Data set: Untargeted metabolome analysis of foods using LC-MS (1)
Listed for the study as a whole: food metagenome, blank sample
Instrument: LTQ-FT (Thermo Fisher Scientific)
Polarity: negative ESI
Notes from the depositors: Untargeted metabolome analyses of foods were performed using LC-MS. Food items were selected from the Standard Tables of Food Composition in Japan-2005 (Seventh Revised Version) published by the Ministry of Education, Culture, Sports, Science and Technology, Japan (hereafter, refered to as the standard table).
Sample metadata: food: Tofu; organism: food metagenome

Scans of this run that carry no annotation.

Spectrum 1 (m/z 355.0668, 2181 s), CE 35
mz,intensity
128.9834,2
147.0153,4
172.9447,3
190.9786,100
191.9805,21
209.0629,33
209.9710,7
337.0445,10
338.0314,5

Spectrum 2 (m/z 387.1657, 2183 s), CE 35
mz,intensity
163.0355,100
209.0878,3
225.0657,45
369.1945,26

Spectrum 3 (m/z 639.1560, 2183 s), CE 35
mz,intensity
431.1917,100
593.0055,7

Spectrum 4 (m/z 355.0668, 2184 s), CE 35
mz,intensity
147.0075,5
173.0338,3
190.9377,100
192.0204,14
209.0185,32
209.9633,6
337.0483,10
338.0399,4

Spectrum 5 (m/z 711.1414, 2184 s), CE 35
mz,intensity
209.1850,3
277.1370,2
355.1102,100
531.3129,2
619.5485,2
664.4471,4
665.4598,4
679.5534,3
692.2416,14

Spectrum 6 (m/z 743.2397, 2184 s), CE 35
mz,intensity
342.3338,13
401.1766,24
442.7504,24
480.3241,15
571.1552,12
581.2981,100
613.4589,26
661.7488,31
681.2371,31
696.9584,38
707.1716,32
720.9106,32
724.5433,69
725.2960,70

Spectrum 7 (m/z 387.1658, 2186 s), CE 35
mz,intensity
163.0502,100
209.1157,3
225.0710,54
369.3240,22

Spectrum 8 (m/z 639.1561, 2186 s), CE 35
mz,intensity
431.1606,100
592.8638,6

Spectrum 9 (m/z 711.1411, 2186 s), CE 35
mz,intensity
355.1704,100
489.0875,2
502.4534,2
531.3440,2
549.2446,3
615.2503,3
646.5101,3
664.6682,5
675.1350,2
678.2462,2
692.8336,8
693.9139,12
695.0269,4

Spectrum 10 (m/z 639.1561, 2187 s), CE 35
mz,intensity
431.2659,86
432.2695,100
592.7885,7
593.5741,7
594.1806,9

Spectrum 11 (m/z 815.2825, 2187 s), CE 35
mz,intensity
491.3087,11
563.1867,2
593.3830,11
635.2532,4
653.2745,100
797.1517,3

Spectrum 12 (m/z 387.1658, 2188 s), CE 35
mz,intensity
143.0465,2
163.1176,100
207.1584,2
225.1134,51
341.1155,4
369.2053,20

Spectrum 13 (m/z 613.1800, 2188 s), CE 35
mz,intensity
241.1782,16
249.2092,41
385.2458,15
399.2661,40
413.3104,13
416.1773,49
417.2457,92
431.2305,16
471.2199,15
533.2354,15
565.1262,38
577.2630,11
581.2568,37
595.3362,100

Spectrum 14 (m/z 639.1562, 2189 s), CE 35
mz,intensity
431.1997,51
432.2684,100
593.3817,5
594.0883,11

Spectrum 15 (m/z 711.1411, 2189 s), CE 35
mz,intensity
355.1107,100
356.2188,27
546.9686,13
548.1328,13
549.9868,11
623.5084,19
650.4640,16
658.4621,21
665.8497,32
668.1645,27
668.8129,10
677.3074,16
690.0440,22
694.3561,51

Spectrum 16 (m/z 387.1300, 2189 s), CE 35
mz,intensity
163.0653,100
209.1562,3
225.0544,37
341.2515,3
369.2703,23

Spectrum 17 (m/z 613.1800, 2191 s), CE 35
mz,intensity
241.1434,9
249.1646,44
315.1481,19
355.1934,14
385.1978,13
399.2505,45
416.1513,49
417.3245,97
431.0583,10
471.2395,11
533.2772,19
565.1606,50
581.2501,30
595.1783,100

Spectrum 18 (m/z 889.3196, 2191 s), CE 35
mz,intensity
383.2409,5
403.1714,10
445.2522,7
475.2827,7
505.2503,11
565.2418,72
607.4348,27
637.2075,17
647.2639,6
665.2042,4
667.2598,47
709.3510,7
727.2464,100
871.3626,13

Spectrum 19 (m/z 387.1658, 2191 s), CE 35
mz,intensity
163.0265,100
164.1387,24
209.2114,3
225.0586,5
226.1028,5
369.1540,20
370.2689,10

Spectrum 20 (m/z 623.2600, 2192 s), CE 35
mz,intensity
253.1312,21
415.3419,8
460.3167,2
461.2363,3
576.9731,8
579.3569,100

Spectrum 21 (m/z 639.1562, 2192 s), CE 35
mz,intensity
431.1583,46
432.1741,100
593.8579,15
617.3730,2

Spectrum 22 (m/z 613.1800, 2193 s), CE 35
mz,intensity
227.0710,11
249.1022,38
385.2298,10
399.2318,41
413.1979,16
416.1539,42
417.2747,85
431.1865,10
471.2226,15
533.2560,16
547.2047,8
565.2753,27
581.2324,66
595.3015,100

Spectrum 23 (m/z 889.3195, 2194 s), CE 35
mz,intensity
343.1060,3
403.2620,13
445.3178,8
475.1901,5
505.1879,11
565.3188,69
607.3625,22
637.2652,13
647.3630,5
665.2525,3
667.3264,48
709.2591,4
727.3622,100
871.2747,5

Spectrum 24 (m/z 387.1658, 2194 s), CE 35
mz,intensity
163.0400,100
164.1314,19
209.1403,2
225.1078,4
226.1454,2
369.2583,16
370.2113,5

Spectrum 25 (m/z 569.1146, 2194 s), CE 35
mz,intensity
172.9823,7
191.0394,4
197.0667,10
265.1487,12
327.1284,16
358.0398,2
371.0859,100
389.1468,8
391.2989,5
525.2216,3
533.1407,8
550.4691,5
551.3036,3

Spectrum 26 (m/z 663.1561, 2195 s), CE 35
mz,intensity
415.2342,89
457.2852,100
483.4675,4
499.1648,7
501.3434,5
534.4628,5
557.6234,4
560.6074,5
595.2707,4
617.1513,4
618.7487,80
619.6088,52
644.8117,5
646.3688,4

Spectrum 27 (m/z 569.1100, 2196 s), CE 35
mz,intensity
172.9960,7
197.0750,14
237.1722,3
265.1862,10
327.1172,14
353.0486,4
371.0706,100
389.0374,12
533.2861,8
551.0427,5

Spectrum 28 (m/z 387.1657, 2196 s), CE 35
mz,intensity
118.9541,2
163.0514,100
164.1214,18
207.1138,3
209.0186,2
225.1524,2
369.2118,14
370.2700,5

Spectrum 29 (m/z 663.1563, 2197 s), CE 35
mz,intensity
274.0688,2
307.1217,2
370.2679,2
415.2775,55
457.2416,100
617.2422,4
618.7857,84
619.5367,39
621.0502,4
640.4808,2
644.6408,5
645.4991,16

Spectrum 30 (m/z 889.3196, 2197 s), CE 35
mz,intensity
403.0820,14
445.1313,16
475.3526,4
505.2283,15
547.4129,4
565.2493,69
607.2955,23
637.2988,13
647.4095,6
665.2950,7
667.3098,45
709.0985,5
727.2678,100
871.3870,8

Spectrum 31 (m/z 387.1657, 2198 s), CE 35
mz,intensity
112.9580,6
118.9375,8
143.0514,7
147.1354,5
163.0109,89
164.0518,100
165.1041,13
179.0107,5
191.0599,14
208.1367,7
209.0982,60
210.1520,4
370.1642,28
371.2946,28

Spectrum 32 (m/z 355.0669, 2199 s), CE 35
mz,intensity
128.9935,2
147.0008,3
173.0033,3
190.9864,100
209.0052,34
337.0749,13

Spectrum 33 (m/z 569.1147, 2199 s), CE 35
mz,intensity
172.9711,5
197.0155,11
265.0387,10
327.1800,19
371.1616,100
389.0736,8
533.3671,5
550.8630,3

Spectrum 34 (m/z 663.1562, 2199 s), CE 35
mz,intensity
253.2036,3
415.2310,74
457.1522,100
572.8146,3
617.3678,10
618.5489,58
619.5082,40
644.2648,3
645.3923,5

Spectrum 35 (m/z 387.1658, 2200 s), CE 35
mz,intensity
112.9316,4
118.9554,3
142.9795,6
147.1780,3
163.0657,70
164.1054,100
165.1519,6
178.9965,4
190.9576,8
208.0923,3
209.1641,32
227.1447,4
370.2495,21
371.2022,18

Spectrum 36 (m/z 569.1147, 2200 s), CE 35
mz,intensity
172.9926,6
197.0763,11
198.0468,2
265.1364,9
327.2258,15
328.2248,2
353.1948,3
371.0855,100
372.1148,14
389.2111,5
533.4637,3
550.9334,4

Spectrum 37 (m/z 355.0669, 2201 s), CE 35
mz,intensity
147.0233,4
173.0171,2
190.9785,100
209.1292,36
337.1308,11

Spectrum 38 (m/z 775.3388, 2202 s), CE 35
mz,intensity
387.3557,100
573.0917,7
598.3900,7
637.8638,13
646.6414,19
687.3431,39
702.8870,7
715.0591,10
752.6286,15
756.3005,14
757.2349,13
758.2447,18
765.5195,25
766.1595,13

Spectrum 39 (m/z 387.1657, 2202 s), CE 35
mz,intensity
112.9213,3
118.9416,3
142.9906,3
147.0751,2
161.0491,2
163.0681,88
164.0508,100
165.1115,10
190.9136,7
208.0404,5
209.1114,34
227.1898,3
370.2487,20
371.2067,15

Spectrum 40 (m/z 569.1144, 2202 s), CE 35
mz,intensity
173.0082,8
196.9907,12
265.1550,7
327.1656,13
371.0744,100
372.1502,10
389.1044,6
533.2762,2
550.8655,4

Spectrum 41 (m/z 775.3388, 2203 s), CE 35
mz,intensity
321.3189,14
361.2800,15
387.1518,53
388.2692,100
551.1138,22
566.3248,25
647.3309,14
680.3958,11
709.3166,32
718.6241,9
724.1483,14
746.5602,11
758.5552,43
759.1949,19

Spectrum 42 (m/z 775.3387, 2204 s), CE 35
mz,intensity
387.2988,100
526.4526,9
527.2260,12
629.4324,10
646.4295,17
700.5773,8
702.1401,12
719.1999,16
731.5411,7
741.9521,34
748.7109,12
757.2181,8
759.3107,41
759.9617,9

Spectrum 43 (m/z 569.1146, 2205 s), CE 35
mz,intensity
173.0091,6
197.0711,11
265.0983,9
327.1570,14
353.0456,2
371.0840,100
372.1426,8
389.1464,6
551.0726,3

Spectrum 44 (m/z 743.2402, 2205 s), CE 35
mz,intensity
357.0749,11
387.0778,10
414.9323,17
443.2259,9
484.9642,12
531.2319,17
539.1655,16
563.0329,12
574.9982,10
596.4020,23
599.3894,29
611.1911,22
713.4670,40
724.7139,100

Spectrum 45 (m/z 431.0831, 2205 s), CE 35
mz,intensity
128.9358,3
173.0464,7
197.0429,3
221.0021,6
232.9640,15
268.2148,4
269.0939,9
327.1104,3
371.0939,100
385.2360,5
389.0513,4
411.2051,3
412.1927,4
413.2015,4

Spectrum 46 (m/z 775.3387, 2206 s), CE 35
mz,intensity
387.1970,100
426.3922,5
439.1606,4
487.1582,5
611.1864,8
612.2352,5
628.7955,5
694.2205,10
708.7777,7
715.3992,4
717.0674,4
729.0873,4
756.1846,8
765.7812,9

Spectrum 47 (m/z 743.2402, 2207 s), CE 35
mz,intensity
437.1765,12
474.2386,11
491.0356,14
552.2527,12
575.6008,23
581.6141,25
599.3734,74
641.4568,10
652.4224,11
683.1576,18
697.2123,13
707.3371,22
725.1463,100
728.1384,22

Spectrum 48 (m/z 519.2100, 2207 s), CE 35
mz,intensity
158.9646,3
160.9857,5
163.1198,13
191.1172,8
207.1744,3
225.1724,5
233.0852,3
292.9882,2
369.2584,4
387.2531,100
459.1330,3
472.4446,2
473.2616,6
501.2364,23

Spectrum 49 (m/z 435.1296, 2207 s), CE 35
mz,intensity
315.1006,100
341.1639,9
345.1287,34
357.2013,3
405.1300,3
417.1706,11

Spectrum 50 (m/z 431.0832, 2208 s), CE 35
mz,intensity
172.9600,9
197.1552,4
221.0603,8
232.9723,20
269.2226,4
327.1645,2
371.0789,100
385.1031,3
389.2923,3
412.3511,3
413.1249,2

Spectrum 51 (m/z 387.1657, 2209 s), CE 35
mz,intensity
162.9969,100
207.0553,5
209.1992,4
369.2203,15

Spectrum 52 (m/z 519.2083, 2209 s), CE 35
mz,intensity
160.9549,4
163.1032,14
191.1015,8
225.1562,2
231.2879,2
232.8479,4
293.0468,6
369.3530,6
387.2534,100
459.2129,2
473.1512,5
501.2633,14

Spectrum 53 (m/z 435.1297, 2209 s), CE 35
mz,intensity
315.1396,100
341.0782,11
345.2490,29
357.2137,2
405.2328,2
417.2980,10

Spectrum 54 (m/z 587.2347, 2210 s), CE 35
mz,intensity
374.2385,5
379.2429,100
387.1041,8
393.4461,10
421.2524,43
456.4566,6
492.1788,7
497.2709,6
527.4529,7
541.2569,98
543.5458,9
551.2830,12
568.3925,16
569.4062,12

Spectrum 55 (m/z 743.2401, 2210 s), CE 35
mz,intensity
337.1969,19
389.2535,16
443.4715,19
448.8618,22
503.3168,29
508.1127,18
599.3118,100
641.4603,16
647.5224,31
683.2619,44
699.2377,58
720.7999,35
724.4137,68
725.4011,90

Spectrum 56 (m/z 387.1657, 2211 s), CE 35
mz,intensity
163.0379,100
207.0184,5
209.1823,3
225.0709,3
369.3044,17

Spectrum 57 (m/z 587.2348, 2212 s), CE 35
mz,intensity
373.9111,8
379.2467,94
393.3369,10
421.2228,49
425.4569,11
481.1881,9
495.2531,9
527.1603,8
541.3281,100
542.2427,8
543.4489,6
547.6316,12
568.3267,15
569.2526,6

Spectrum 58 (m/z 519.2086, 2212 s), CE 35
mz,intensity
148.9888,4
160.9612,3
163.0358,18
190.9863,6
207.2060,4
225.1442,4
292.9830,11
311.0209,3
369.4112,5
387.2494,100
473.1367,10
475.2845,7
483.0546,5
501.1528,23

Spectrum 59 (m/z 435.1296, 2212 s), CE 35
mz,intensity
315.1225,100
341.0662,11
345.1656,25
357.2763,2
405.2111,4
417.1962,9

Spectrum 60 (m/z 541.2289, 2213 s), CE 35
mz,intensity
273.2774,10
361.2498,100
379.2348,6
381.3293,3
